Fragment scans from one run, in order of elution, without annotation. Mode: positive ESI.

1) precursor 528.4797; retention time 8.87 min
528.477: 100; 165.089: 34; 100.113: 10; 429.359: 3; 429.380: 3; 83.087: 2

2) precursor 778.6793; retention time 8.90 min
575.505: 100; 743.619: 89; 473.327: 27; 761.631: 17; 221.047: 16; 549.496: 15; 467.406: 12; 88.111: 11; 547.475: 8; 521.463: 8

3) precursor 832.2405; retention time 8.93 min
832.241: 100; 355.070: 33; 281.051: 12; 503.107: 7; 429.089: 7; 221.084: 6; 341.017: 5; 415.038: 4; 577.126: 3; 266.998: 2

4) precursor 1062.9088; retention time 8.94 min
672.628: 100; 1062.897: 73; 1045.812: 10; 1045.847: 9; 310.309: 9; 638.554: 8; 413.269: 7; 1045.871: 7; 311.310: 4; 413.253: 3

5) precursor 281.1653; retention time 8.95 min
151.028: 100; 150.026: 81; 149.023: 53; 281.165: 20; 207.092: 17; 206.089: 7; 121.028: 5; 123.033: 3; 122.033: 3; 205.082: 3

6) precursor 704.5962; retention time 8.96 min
369.348: 100; 669.558: 34; 686.569: 6; 301.218: 6; 367.339: 4; 184.073: 2

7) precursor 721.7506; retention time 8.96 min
721.749: 100; 88.113: 34; 59.063: 19; 634.649: 17; 369.357: 17; 370.354: 14; 580.544: 10; 451.227: 10; 616.630: 7; 719.204: 6

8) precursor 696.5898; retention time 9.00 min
696.599: 100; 369.352: 69; 581.541: 11; 678.671: 10; 293.212: 9; 311.220: 8; 397.335: 8; 423.348: 6; 563.507: 5; 679.566: 4

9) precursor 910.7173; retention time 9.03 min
910.730: 100; 893.724: 18; 875.714: 10; 613.481: 7; 599.505: 5; 549.491: 5; 611.468: 3; 601.521: 2; 575.501: 2; 589.483: 2

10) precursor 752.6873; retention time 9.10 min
752.682: 100; 88.113: 20; 647.642: 3; 59.063: 2; 89.116: 2; 711.379: 2; 647.666: 2; 665.653: 1; 665.672: 1; 361.273: 1

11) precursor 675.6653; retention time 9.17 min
640.627: 100; 360.352: 23; 675.665: 10; 658.639: 4

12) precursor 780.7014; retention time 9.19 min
577.521: 100; 549.495: 38; 745.620: 17; 523.470: 14; 88.113: 11; 763.641: 11; 640.625: 8; 597.478: 8; 551.499: 7; 521.465: 7

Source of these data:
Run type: pooled QC
Method: reversed-phase LC-MS QTOF positive mode
Data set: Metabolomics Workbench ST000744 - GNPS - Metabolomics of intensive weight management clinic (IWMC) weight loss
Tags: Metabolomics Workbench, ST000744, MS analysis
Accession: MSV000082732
